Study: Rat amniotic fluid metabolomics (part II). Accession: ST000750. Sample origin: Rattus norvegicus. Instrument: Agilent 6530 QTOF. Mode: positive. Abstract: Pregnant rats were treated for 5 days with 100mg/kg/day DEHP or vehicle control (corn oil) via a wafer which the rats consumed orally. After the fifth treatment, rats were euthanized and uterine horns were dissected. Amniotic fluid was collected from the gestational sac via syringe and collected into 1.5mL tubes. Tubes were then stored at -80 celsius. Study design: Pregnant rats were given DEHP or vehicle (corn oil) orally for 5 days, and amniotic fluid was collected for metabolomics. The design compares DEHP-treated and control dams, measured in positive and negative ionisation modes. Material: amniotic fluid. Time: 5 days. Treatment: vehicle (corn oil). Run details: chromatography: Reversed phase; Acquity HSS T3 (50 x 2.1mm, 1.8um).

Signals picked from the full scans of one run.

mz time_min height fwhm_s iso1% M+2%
296.222 19.84 2.4e3 6 - -
211.103 19.86 3.0e3 4 - -
311.128 19.86 2.4e3 4 - -
337.234 19.86 4.9e3 11 25 -
299.124 19.86 4.0e3 5 - -
797.488 19.86 2.4e3 4 54 -
321.234 19.86 2.0e3 6 - -
129.029 19.87 3.5e3 9 - -
293.159 19.87 1.7e3 5 - -
691.446 19.88 6.1e3 4 43 -
986.685 19.88 5.8e3 4 21 -
526.410 19.88 3.6e3 5 35 -
569.300 19.88 2.5e3 5 - -
319.212 19.88 2.5e3 3 26 -
623.313 19.88 2.2e3 4 - -
298.133 19.88 2.1e3 7 - -
583.292 19.88 1.9e3 5 - -
520.839 19.89 8.4e3 4 67 -
445.332 19.89 7.3e3 5 31 10
961.697 19.89 4.5e3 4 67 26
624.316 19.89 4.4e3 5 53 -
519.310 19.89 3.9e3 5 46 -
774.488 19.89 2.6e3 3 109 -
522.324 19.89 2.5e3 3 33 -
740.496 19.89 2.5e3 3 118 -
335.223 19.89 2.2e3 19 30 -
596.308 19.89 2.1e3 5 - -
379.248 19.89 2.0e3 5 - -
628.368 19.89 1.9e3 4 66 -
743.504 19.89 1.9e3 3 91 -
581.285 19.89 1.8e3 7 - -
463.343 19.90 7.6e3 5 33 9
612.294 19.90 4.1e3 5 - -
565.801 19.90 3.6e3 5 21 -
561.292 19.90 2.6e3 5 - -
512.400 19.90 2.5e3 4 37 -
521.981 19.90 2.4e3 3 - -
321.692 19.90 2.1e3 4 - -
613.290 19.90 2.1e3 3 - -
351.246 19.90 2.0e3 7 - -
